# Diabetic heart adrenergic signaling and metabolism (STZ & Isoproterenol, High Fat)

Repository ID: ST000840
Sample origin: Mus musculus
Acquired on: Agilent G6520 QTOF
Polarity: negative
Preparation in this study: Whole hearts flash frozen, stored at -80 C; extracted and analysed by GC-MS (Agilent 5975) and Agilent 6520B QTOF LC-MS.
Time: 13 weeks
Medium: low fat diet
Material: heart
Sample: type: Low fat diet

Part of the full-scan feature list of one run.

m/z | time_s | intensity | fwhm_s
353.336 | 286 | 2.9e3 | 34
848.524 | 286 | 1.5e3 | 15
170.007 | 286 | 1.1e3 | 28
147.993 | 286 | 1.1e3 | 55
203.990 | 286 | 1.0e3 | 82
379.348 | 286 | 8.3e2 | 12
817.520 | 287 | 3.0e3 | 41
818.520 | 287 | 2.8e3 | 44
288.077 | 287 | 1.4e3 | 25
244.193 | 287 | 8.7e2 | 16
248.967 | 287 | 8.4e2 | 55
308.258 | 287 | 8.1e2 | 18
165.071 | 288 | 2.9e3 | 24
534.479 | 288 | 1.1e3 | 33
452.127 | 288 | 9.9e2 | 15
381.093 | 288 | 8.3e2 | 37
821.516 | 289 | 8.4e2 | 8
407.283 | 290 | 1.0e3 | 17
147.042 | 291 | 2.5e3 | 26
195.136 | 291 | 1.0e3 | 13
885.591 | 292 | 1.9e3 | 41
822.558 | 292 | 1.8e3 | 16
481.249 | 292 | 1.5e3 | 15
245.975 | 292 | 8.7e2 | 32
97.026 | 294 | 1.9e3 | 43
711.927 | 294 | 9.0e2 | 77
383.284 | 294 | 8.8e2 | 15
145.998 | 295 | 3.0e3 | 74
269.125 | 295 | 1.4e3 | 12
300.085 | 295 | 9.3e2 | 61
365.226 | 295 | 9.2e2 | 48
282.078 | 296 | 3.6e3 | 35
443.124 | 296 | 1.8e3 | 50
271.224 | 296 | 1.4e3 | 5
221.065 | 296 | 1.1e3 | 14
474.186 | 296 | 1.1e3 | 28
684.584 | 296 | 8.9e2 | 44
189.020 | 297 | 9.3e2 | 58
354.339 | 297 | 9.1e2 | 37
247.973 | 297 | 8.5e2 | 38
364.224 | 298 | 3.8e3 | 60
341.149 | 298 | 1.1e3 | 14
637.195 | 298 | 8.0e2 | 34
643.547 | 298 | 7.8e2 | 29
570.455 | 299 | 1.8e3 | 36
195.133 | 299 | 1.0e3 | 7
125.016 | 300 | 1.7e3 | 34
241.087 | 300 | 1.5e3 | 64
343.062 | 300 | 1.1e3 | 7
378.082 | 301 | 2.2e3 | 39
473.173 | 301 | 2.1e3 | 56
657.565 | 301 | 9.9e2 | 45
938.976 | 301 | 8.5e2 | 28
380.085 | 302 | 1.1e3 | 16
185.150 | 303 | 2.7e3 | 19
442.128 | 303 | 1.3e3 | 114
357.040 | 303 | 8.9e2 | 58
201.146 | 303 | 8.8e2 | 14
436.157 | 304 | 2.7e3 | 53
312.220 | 304 | 8.1e2 | 13
220.141 | 305 | 1.2e3 | 19
221.068 | 305 | 1.2e3 | 11
309.168 | 306 | 3.7e3 | 19
769.528 | 306 | 1.1e3 | 56
268.158 | 306 | 1.0e3 | 12
642.544 | 307 | 1.3e3 | 70
733.485 | 307 | 1.1e3 | 29
900.482 | 308 | 1.8e3 | 74
310.122 | 308 | 1.4e3 | 34
820.564 | 308 | 8.3e2 | 11
822.549 | 309 | 2.8e3 | 39
285.101 | 309 | 2.2e3 | 34
239.071 | 309 | 1.2e3 | 10
937.988 | 309 | 1.1e3 | 125
869.543 | 309 | 9.6e2 | 34
797.528 | 309 | 8.7e2 | 14
794.550 | 309 | 8.2e2 | 8
236.100 | 310 | 1.8e3 | 19
917.651 | 310 | 1.6e3 | 50
759.502 | 310 | 1.3e3 | 35
170.009 | 310 | 1.2e3 | 45
301.086 | 310 | 1.0e3 | 38
620.586 | 310 | 9.5e2 | 59
993.564 | 311 | 1.8e3 | 51
241.196 | 311 | 1.2e3 | 6
995.566 | 311 | 1.1e3 | 47
1051.045 | 312 | 2.3e3 | 51
824.547 | 312 | 1.2e3 | 25
393.366 | 312 | 1.1e3 | 22
115.056 | 313 | 8.6e2 | 8
271.222 | 314 | 3.6e3 | 25
821.520 | 314 | 3.4e3 | 29
311.217 | 314 | 2.2e3 | 34
474.182 | 314 | 1.4e3 | 54
306.246 | 314 | 9.6e2 | 26
213.959 | 315 | 2.9e3 | 13
899.482 | 315 | 1.4e3 | 47
994.567 | 315 | 1.3e3 | 52
806.522 | 315 | 8.3e2 | 15
150.038 | 316 | 9.5e2 | 31
271.096 | 316 | 9.3e2 | 7
627.488 | 317 | 2.7e3 | 33
901.492 | 317 | 8.3e2 | 43
751.441 | 317 | 8.1e2 | 22
212.063 | 318 | 1.6e3 | 73
848.585 | 318 | 1.0e3 | 21
271.100 | 319 | 9.8e2 | 5
241.201 | 319 | 9.3e2 | 6
131.062 | 320 | 3.4e3 | 78
898.474 | 320 | 1.8e3 | 52
343.113 | 320 | 1.7e3 | 8
304.043 | 320 | 1.2e3 | 11
991.934 | 320 | 9.0e2 | 313
381.093 | 320 | 8.5e2 | 12
89.041 | 321 | 3.1e3 | 60
738.525 | 321 | 8.6e2 | 74
113.051 | 321 | 8.5e2 | 28
893.577 | 321 | 7.9e2 | 13
962.625 | 322 | 1.7e3 | 56
310.275 | 322 | 1.1e3 | 15
1159.971 | 322 | 1.1e3 | 358
313.176 | 322 | 1.1e3 | 7
311.283 | 322 | 8.5e2 | 22
465.137 | 323 | 9.6e2 | 9
832.608 | 325 | 1.7e3 | 42
343.108 | 325 | 1.5e3 | 10
326.028 | 325 | 1.0e3 | 14
1088.652 | 325 | 1.0e3 | 44
257.228 | 325 | 8.6e2 | 25
149.044 | 326 | 1.2e3 | 24
739.522 | 326 | 8.6e2 | 36
330.250 | 327 | 7.8e2 | 12
737.520 | 328 | 1.6e3 | 98
310.118 | 328 | 9.2e2 | 18
600.227 | 328 | 8.4e2 | 16
961.621 | 329 | 2.8e3 | 54
136.031 | 329 | 2.4e3 | 41
359.111 | 329 | 1.1e3 | 117
752.454 | 329 | 8.8e2 | 12
573.160 | 330 | 8.6e2 | 27
115.061 | 331 | 1.2e3 | 20
833.604 | 331 | 8.5e2 | 7
436.090 | 332 | 1.3e3 | 27
1130.574 | 333 | 1.1e3 | 38
421.120 | 334 | 2.0e3 | 33
270.074 | 334 | 8.0e2 | 19
838.531 | 334 | 7.8e2 | 9
327.023 | 335 | 2.4e3 | 44
848.590 | 335 | 9.5e2 | 6
130.161 | 335 | 8.8e2 | 12
535.144 | 336 | 2.1e3 | 28
761.557 | 336 | 2.1e3 | 36
557.125 | 336 | 1.7e3 | 32
1074.621 | 336 | 1.6e3 | 39
824.551 | 336 | 9.4e2 | 11
287.154 | 336 | 9.2e2 | 22
108.018 | 337 | 2.3e3 | 43
543.131 | 337 | 1.3e3 | 26
938.976 | 337 | 7.8e2 | 28
304.047 | 338 | 1.9e3 | 38
436.148 | 338 | 1.1e3 | 9
211.998 | 338 | 9.5e2 | 18
1073.618 | 339 | 3.8e3 | 39
168.015 | 339 | 1.3e3 | 75
1108.593 | 339 | 1.2e3 | 32
380.083 | 339 | 1.1e3 | 47
1131.583 | 339 | 8.0e2 | 18
959.957 | 340 | 1.4e3 | 216
478.074 | 340 | 1.3e3 | 40
1132.628 | 340 | 8.0e2 | 15
609.178 | 341 | 1.2e3 | 41
752.443 | 341 | 1.2e3 | 35
834.517 | 341 | 1.0e3 | 39
199.160 | 341 | 8.4e2 | 14
581.218 | 342 | 9.5e2 | 27
391.280 | 342 | 8.6e2 | 25
847.607 | 343 | 1.4e3 | 149
797.519 | 344 | 2.1e3 | 46
271.095 | 344 | 1.8e3 | 43
292.164 | 344 | 1.7e3 | 38
488.239 | 344 | 1.5e3 | 47
326.028 | 344 | 1.3e3 | 26
115.066 | 344 | 9.1e2 | 9
217.025 | 344 | 8.8e2 | 15
341.000 | 345 | 1.3e3 | 36
315.246 | 345 | 1.2e3 | 22
177.038 | 345 | 8.6e2 | 38
464.146 | 346 | 3.1e3 | 29
285.094 | 346 | 3.1e3 | 195
751.452 | 346 | 2.2e3 | 18
834.511 | 346 | 1.2e3 | 21
429.364 | 346 | 1.1e3 | 28
820.582 | 346 | 7.9e2 | 9
169.119 | 347 | 2.8e3 | 29
804.533 | 348 | 3.0e3 | 47
486.128 | 348 | 2.9e3 | 33
719.451 | 348 | 2.4e3 | 50
313.232 | 348 | 1.1e3 | 32
465.148 | 349 | 1.5e3 | 10
616.459 | 349 | 1.0e3 | 73
381.088 | 349 | 9.8e2 | 21
900.505 | 349 | 9.6e2 | 10
208.066 | 349 | 9.0e2 | 40
488.126 | 351 | 1.2e3 | 31
647.230 | 351 | 1.1e3 | 23
173.114 | 352 | 4.0e3 | 22
289.051 | 352 | 2.2e3 | 34
466.144 | 352 | 1.3e3 | 35
810.493 | 352 | 8.2e2 | 43
805.529 | 353 | 2.0e3 | 62
167.104 | 353 | 1.3e3 | 20
239.072 | 354 | 1.8e3 | 38
625.249 | 354 | 1.2e3 | 24
720.455 | 354 | 1.1e3 | 52
881.501 | 355 | 3.2e3 | 70
254.070 | 355 | 1.3e3 | 38
907.541 | 355 | 1.2e3 | 20
157.010 | 355 | 9.2e2 | 12
177.037 | 355 | 8.8e2 | 14
892.562 | 356 | 3.3e3 | 55
762.551 | 356 | 1.4e3 | 11
806.534 | 356 | 1.2e3 | 9
254.216 | 356 | 7.9e2 | 31
160.095 | 357 | 1.6e3 | 53
328.227 | 357 | 7.9e2 | 9
891.577 | 358 | 3.7e3 | 50
752.454 | 358 | 1.4e3 | 16
620.586 | 358 | 1.1e3 | 77
748.749 | 358 | 1.0e3 | 8
442.127 | 358 | 8.7e2 | 19
359.114 | 358 | 7.8e2 | 8
882.507 | 360 | 1.8e3 | 52
862.529 | 360 | 9.6e2 | 22
180.055 | 360 | 8.0e2 | 14
93.033 | 361 | 2.3e3 | 173
141.014 | 362 | 1.3e3 | 85
185.114 | 363 | 8.0e2 | 18
198.067 | 364 | 2.2e3 | 52
147.082 | 364 | 1.8e3 | 45
222.088 | 364 | 1.7e3 | 26
385.215 | 364 | 1.2e3 | 21
800.527 | 364 | 8.3e2 | 8
906.567 | 365 | 1.4e3 | 33
810.495 | 365 | 9.2e2 | 22
305.049 | 366 | 1.2e3 | 7
158.979 | 367 | 9.3e2 | 39
870.563 | 367 | 8.8e2 | 6
121.027 | 367 | 8.1e2 | 19
101.022 | 368 | 1.7e3 | 54
465.149 | 368 | 1.3e3 | 38
343.117 | 370 | 2.9e3 | 50
893.573 | 370 | 2.9e3 | 39
249.141 | 370 | 2.0e3 | 43
711.927 | 370 | 8.8e2 | 75
1121.999 | 371 | 9.0e2 | 353
882.522 | 372 | 1.5e3 | 17
760.477 | 373 | 3.6e3 | 65
763.545 | 373 | 1.1e3 | 10
391.281 | 373 | 1.0e3 | 108
806.519 | 373 | 1.0e3 | 14
762.530 | 373 | 9.7e2 | 15
116.964 | 373 | 9.2e2 | 15
540.180 | 374 | 9.7e2 | 17
381.091 | 374 | 9.4e2 | 37
538.180 | 375 | 1.8e3 | 52
241.208 | 375 | 8.1e2 | 9
911.604 | 377 | 1.7e3 | 64
155.104 | 378 | 3.5e3 | 27
845.531 | 378 | 1.9e3 | 21
417.204 | 378 | 1.6e3 | 33
761.521 | 381 | 1.9e3 | 13
165.088 | 381 | 1.5e3 | 20
721.476 | 382 | 3.2e3 | 80
378.082 | 382 | 2.6e3 | 94
380.082 | 382 | 1.3e3 | 25
241.212 | 382 | 1.1e3 | 19
763.552 | 383 | 1.0e3 | 61
268.072 | 383 | 1.0e3 | 29
762.536 | 383 | 9.7e2 | 11
380.086 | 384 | 1.1e3 | 29
116.961 | 384 | 9.2e2 | 22
329.242 | 386 | 1.3e3 | 27
110.975 | 386 | 1.2e3 | 20
823.561 | 386 | 9.0e2 | 70
143.105 | 388 | 4.0e3 | 24
221.067 | 389 | 1.7e3 | 20
479.165 | 389 | 1.2e3 | 95
820.529 | 390 | 2.2e3 | 15
763.547 | 390 | 1.0e3 | 23
781.535 | 391 | 1.4e3 | 65
810.511 | 391 | 1.0e3 | 49
876.520 | 391 | 9.1e2 | 13
159.099 | 392 | 3.4e3 | 20
92.926 | 392 | 1.1e3 | 49
271.098 | 392 | 1.1e3 | 8
842.949 | 392 | 8.1e2 | 7
243.045 | 393 | 1.4e3 | 13
852.548 | 393 | 1.3e3 | 14
764.537 | 393 | 8.9e2 | 66
247.043 | 393 | 8.1e2 | 10
727.461 | 394 | 9.6e2 | 22
849.571 | 395 | 3.5e3 | 58
722.477 | 395 | 2.0e3 | 66
173.081 | 395 | 2.0e3 | 16
421.222 | 395 | 1.5e3 | 9
874.476 | 395 | 9.5e2 | 28
780.536 | 396 | 2.4e3 | 63
761.533 | 396 | 1.7e3 | 13
309.272 | 396 | 1.1e3 | 74
171.003 | 396 | 9.3e2 | 59
751.510 | 397 | 8.4e2 | 16
381.365 | 397 | 8.0e2 | 40
825.526 | 398 | 2.3e3 | 56
695.452 | 398 | 1.6e3 | 53
895.590 | 398 | 1.0e3 | 43
305.057 | 398 | 8.0e2 | 9
806.539 | 399 | 1.4e3 | 21
208.065 | 400 | 1.3e3 | 17
243.042 | 401 | 2.1e3 | 17
391.284 | 401 | 7.8e2 | 14
378.084 | 402 | 1.9e3 | 11
912.599 | 402 | 7.9e2 | 4
788.514 | 403 | 3.6e3 | 106
870.572 | 403 | 2.0e3 | 59
877.566 | 403 | 8.8e2 | 32
823.558 | 404 | 9.8e2 | 59
777.525 | 404 | 9.4e2 | 31
909.548 | 404 | 8.7e2 | 24
1009.997 | 404 | 8.3e2 | 28
682.575 | 404 | 8.0e2 | 5
799.531 | 404 | 7.8e2 | 24
211.088 | 406 | 3.6e3 | 24
851.559 | 406 | 2.1e3 | 94
812.521 | 406 | 1.9e3 | 88
737.511 | 407 | 1.1e3 | 21
163.037 | 407 | 7.9e2 | 11
876.525 | 408 | 1.0e3 | 21
642.543 | 409 | 1.2e3 | 97
442.126 | 409 | 1.1e3 | 49
258.916 | 409 | 9.4e2 | 25
167.104 | 409 | 9.2e2 | 27
871.581 | 409 | 9.0e2 | 25
331.262 | 410 | 1.2e3 | 11
753.459 | 410 | 8.8e2 | 29
242.075 | 412 | 2.0e3 | 71
208.064 | 412 | 1.0e3 | 22
800.538 | 412 | 9.4e2 | 41
763.538 | 412 | 9.3e2 | 18
711.927 | 412 | 9.2e2 | 43
762.519 | 413 | 1.2e3 | 12
826.535 | 414 | 3.1e3 | 111
846.602 | 415 | 2.5e3 | 115
202.045 | 415 | 1.9e3 | 50
171.100 | 416 | 4.0e3 | 29
479.166 | 416 | 1.1e3 | 33
329.243 | 416 | 1.0e3 | 14
198.068 | 416 | 9.2e2 | 18
163.040 | 416 | 7.9e2 | 7
853.555 | 417 | 1.3e3 | 81
316.111 | 417 | 1.0e3 | 52
1009.993 | 418 | 8.5e2 | 25
292.067 | 419 | 1.2e3 | 75
247.039 | 419 | 9.7e2 | 28
761.523 | 420 | 2.0e3 | 72
806.546 | 420 | 1.4e3 | 32
292.065 | 420 | 1.0e3 | 10
871.575 | 421 | 7.8e2 | 14
736.477 | 422 | 1.3e3 | 52
465.154 | 422 | 1.2e3 | 10
163.036 | 422 | 1.1e3 | 34
730.472 | 422 | 8.2e2 | 45
789.526 | 423 | 1.5e3 | 79
846.588 | 424 | 2.6e3 | 88
827.537 | 424 | 1.7e3 | 114
763.526 | 424 | 8.1e2 | 5
620.586 | 425 | 8.8e2 | 44
146.024 | 426 | 9.3e2 | 10
289.055 | 426 | 8.2e2 | 28
240.018 | 426 | 7.9e2 | 35
852.552 | 428 | 2.5e3 | 53
854.522 | 428 | 1.2e3 | 33
887.602 | 428 | 1.2e3 | 57
938.618 | 429 | 9.6e2 | 33
753.465 | 429 | 8.4e2 | 18
777.529 | 429 | 8.4e2 | 10
760.483 | 429 | 8.2e2 | 32
795.520 | 430 | 3.5e3 | 71
880.552 | 430 | 8.6e2 | 32
737.495 | 431 | 9.2e2 | 25
742.525 | 432 | 3.2e3 | 82
756.536 | 435 | 3.0e3 | 71
743.526 | 435 | 1.6e3 | 71
821.539 | 436 | 2.4e3 | 77
937.614 | 436 | 1.1e3 | 54
238.021 | 437 | 2.3e3 | 47
129.089 | 438 | 1.9e3 | 19
726.493 | 438 | 1.1e3 | 66
698.474 | 439 | 2.9e3 | 72
727.498 | 439 | 8.9e2 | 16
671.455 | 440 | 2.2e3 | 71
